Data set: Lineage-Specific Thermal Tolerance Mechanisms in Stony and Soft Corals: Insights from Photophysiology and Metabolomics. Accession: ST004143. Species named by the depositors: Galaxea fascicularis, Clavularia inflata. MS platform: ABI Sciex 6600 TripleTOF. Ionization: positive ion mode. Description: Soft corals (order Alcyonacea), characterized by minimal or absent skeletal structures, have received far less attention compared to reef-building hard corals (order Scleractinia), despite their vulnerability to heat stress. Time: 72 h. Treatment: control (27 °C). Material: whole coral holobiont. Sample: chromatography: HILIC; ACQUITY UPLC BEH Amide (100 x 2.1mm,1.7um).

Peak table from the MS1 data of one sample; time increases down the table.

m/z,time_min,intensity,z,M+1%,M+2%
750.568,2.22,4.0e6,1,49,-
754.601,2.22,3.5e6,-,-,-
508.292,2.22,2.8e6,1,44,-
489.346,2.22,2.0e6,-,-,-
772.608,2.22,1.6e6,-,-,-
206.190,2.22,1.2e6,-,-,-
97.040,2.22,1.1e6,-,-,-
124.087,2.23,1.2e7,-,-,-
554.334,2.23,7.5e6,1,37,-
955.543,2.23,6.7e6,1,85,46
304.300,2.23,6.1e6,-,-,-
101.071,2.23,4.3e6,-,-,-
127.073,2.23,1.2e6,-,-,-
154.061,2.23,1.1e6,-,-,-
207.124,2.23,1.1e6,-,-,-
494.177,2.23,1.1e6,-,-,-
584.561,2.24,5.0e6,-,-,-
559.349,2.24,4.8e6,-,-,-
532.302,2.24,3.8e6,-,-,-
312.362,2.24,3.5e6,-,-,-
102.091,2.24,3.1e6,-,-,-
740.584,2.24,2.3e6,-,-,-
150.077,2.24,2.3e6,-,-,-
159.067,2.24,1.3e6,-,-,-
231.106,2.24,1.3e6,-,-,-
598.577,2.24,1.2e6,-,-,-
526.203,2.25,6.1e6,1,23,-
74.287,2.25,3.5e6,-,-,-
954.681,2.25,3.3e6,1,42,-
456.388,2.25,2.7e6,-,-,-
755.602,2.25,1.7e6,-,-,-
140.082,2.25,1.5e6,-,-,-
162.066,2.25,1.1e6,-,-,-
714.567,2.26,8.7e6,1,52,-
720.613,2.26,6.8e6,-,-,-
691.570,2.26,5.8e6,-,-,-
743.601,2.26,2.2e6,-,-,-
504.377,2.26,1.3e6,-,-,-
536.255,2.26,1.3e6,-,-,-
560.306,2.26,1.1e6,-,-,-
75.397,2.27,1.8e6,-,-,-
737.648,2.27,1.3e6,-,-,-
992.593,2.27,1.3e6,-,-,-
72.730,2.28,4.4e6,-,-,-
333.129,2.28,3.9e6,-,-,-
350.284,2.28,1.6e6,-,-,-
441.368,2.28,1.5e6,-,-,-
730.562,2.28,1.5e6,-,-,-
565.262,2.28,1.5e6,-,-,-
185.092,2.28,1.3e6,-,-,-
726.567,2.29,1.2e7,1,48,-
226.107,2.29,5.3e6,-,-,-
75.844,2.29,4.5e6,-,-,-
524.395,2.29,3.9e6,1,40,-
194.081,2.29,3.7e6,-,-,-
96.955,2.29,3.4e6,-,-,-
663.538,2.29,3.2e6,-,-,-
724.551,2.29,2.4e6,-,-,-
378.129,2.29,1.8e6,-,-,-
380.279,2.29,1.7e6,-,-,-
182.190,2.29,1.5e6,-,-,-
313.274,2.29,1.3e6,-,-,-
158.071,2.29,1.2e6,-,-,-
73.839,2.29,1.1e6,-,-,-
225.113,2.29,1.1e6,-,-,-
520.364,2.31,5.9e6,1,36,-
74.287,2.31,5.5e6,-,-,-
97.067,2.31,3.7e6,-,-,-
900.551,2.31,3.0e6,-,-,-
97.619,2.31,2.2e6,-,-,-
446.327,2.31,1.8e6,-,-,-
710.534,2.31,1.8e6,-,-,-
696.518,2.31,1.8e6,-,-,-
72.282,2.31,1.4e6,-,-,-
216.087,2.31,1.4e6,-,-,-
178.109,2.31,1.3e6,-,-,-
423.176,2.31,1.1e6,-,-,-
500.395,2.32,6.2e6,1,33,-
454.364,2.32,5.6e6,-,-,-
427.353,2.32,3.8e6,-,-,-
70.948,2.32,1.6e6,-,-,-
804.670,2.32,1.5e6,-,-,-
96.956,2.33,1.4e7,-,-,-
910.712,2.33,1.3e7,1,56,24
712.551,2.33,6.7e6,1,42,-
71.173,2.33,5.1e6,-,-,-
888.597,2.33,2.5e6,1,70,-
688.492,2.33,2.3e6,-,-,-
894.586,2.33,1.9e6,-,-,-
242.284,2.33,1.7e6,-,-,-
935.647,2.33,1.6e6,-,-,-
788.639,2.33,1.2e6,-,-,-
688.552,2.34,1.4e7,-,-,-
390.275,2.34,1.2e7,-,-,-
498.380,2.34,9.4e6,1,29,-
72.730,2.34,8.6e6,-,-,-
451.259,2.34,3.6e6,-,-,-
259.129,2.34,2.4e6,-,-,-
778.651,2.34,2.1e6,-,-,-
760.607,2.34,1.5e6,-,-,-
186.103,2.34,1.4e6,-,-,-
78.063,2.34,1.2e6,-,-,-
636.521,2.35,1.4e7,1,45,-
698.535,2.35,9.4e6,1,53,-
88.737,2.35,4.0e6,-,-,-
850.668,2.35,3.8e6,1,62,-
72.841,2.35,3.7e6,-,-,-
417.787,2.35,3.5e6,-,-,-
72.506,2.35,3.2e6,-,-,-
684.519,2.35,2.4e6,-,-,-
634.504,2.35,2.0e6,-,-,-
790.656,2.35,2.0e6,-,-,-
950.740,2.35,1.7e6,-,-,-
169.076,2.35,1.6e6,-,-,-
846.585,2.36,1.5e7,1,55,27
824.652,2.36,8.0e6,1,58,-
88.512,2.36,7.3e6,-,-,-
807.608,2.36,3.6e6,2,125,-
792.587,2.36,3.1e6,-,-,-
71.284,2.36,2.7e6,-,-,-
392.292,2.36,2.6e6,-,-,-
759.530,2.36,2.6e6,-,-,-
816.098,2.36,2.4e6,-,-,-
852.681,2.36,2.1e6,-,-,-
88.290,2.36,1.8e6,-,-,-
619.457,2.36,1.8e6,-,-,-
878.613,2.36,1.7e6,1,84,-
656.545,2.36,1.5e6,-,-,-
72.617,2.36,1.3e6,-,-,-
90.956,2.36,1.3e6,-,-,-
884.695,2.36,1.2e6,-,-,-
684.572,2.36,1.1e6,-,-,-
653.518,2.36,1.1e6,-,-,-
494.348,2.37,1.1e7,1,35,-
415.171,2.37,8.5e6,-,-,-
804.584,2.37,7.1e6,1,46,-
397.160,2.37,7.1e6,-,-,-
429.187,2.37,6.4e6,-,-,-
611.540,2.37,4.1e6,-,-,-
834.577,2.37,4.0e6,1,75,-
472.363,2.37,3.0e6,-,-,-
70.948,2.37,2.7e6,-,-,-
838.621,2.37,2.5e6,-,-,-
774.538,2.37,2.1e6,1,64,-
484.282,2.37,1.3e6,-,-,-
482.395,2.38,1.4e7,1,29,-
814.623,2.38,9.3e6,-,-,-
824.601,2.38,9.1e6,1,47,-
86.957,2.38,8.9e6,-,-,-
455.384,2.38,8.6e6,-,-,-
98.071,2.38,7.3e6,-,-,-
622.504,2.38,6.8e6,1,45,-
87.068,2.38,4.3e6,-,-,-
806.565,2.38,3.7e6,-,-,-
361.274,2.38,3.6e6,-,-,-
793.592,2.38,3.0e6,-,-,-
284.295,2.38,2.7e6,-,-,-
904.593,2.38,2.4e6,1,82,-
464.385,2.38,2.0e6,-,-,-
878.744,2.38,1.8e6,-,-,-
71.060,2.38,1.7e6,-,-,-
83.618,2.38,1.6e6,-,-,-
302.305,2.39,9.9e6,1,22,-
766.574,2.39,7.9e6,1,54,-
780.587,2.39,7.6e6,1,42,-
85.399,2.39,7.0e6,-,-,-
89.179,2.39,6.7e6,-,-,-
790.573,2.39,6.4e6,1,51,-
738.542,2.39,3.5e6,1,39,-
85.511,2.39,3.0e6,-,-,-
643.560,2.39,2.3e6,-,-,-
375.260,2.39,2.0e6,-,-,-
816.595,2.40,8.4e6,1,64,-
576.389,2.40,5.7e6,-,-,-
89.066,2.40,4.5e6,-,-,-
876.727,2.40,2.8e6,-,-,-
391.278,2.40,2.6e6,-,-,-
659.489,2.40,1.7e6,-,-,-
751.626,2.40,1.7e6,-,-,-
162.077,2.40,1.3e6,-,-,-
786.588,2.41,1.1e7,1,57,20
774.583,2.41,8.0e6,-,-,-
636.498,2.41,6.4e6,1,54,-
614.527,2.41,4.3e6,-,-,-
468.379,2.41,4.2e6,-,-,-
624.439,2.41,3.4e6,-,-,-
446.347,2.41,2.6e6,-,-,-
893.634,2.41,2.5e6,-,-,-
773.617,2.41,1.4e6,-,-,-
739.627,2.41,1.3e6,-,-,-
826.593,2.43,1.4e7,1,58,-
334.295,2.43,4.6e6,1,29,-
88.112,2.43,3.5e6,-,-,-
613.554,2.43,2.5e6,-,-,-
389.192,2.43,2.2e6,-,-,-
706.560,2.43,1.4e6,-,-,-
844.604,2.44,1.5e7,1,49,15
598.504,2.44,1.0e7,-,-,-
758.567,2.44,3.0e6,-,-,-
760.577,2.44,2.7e6,-,-,-
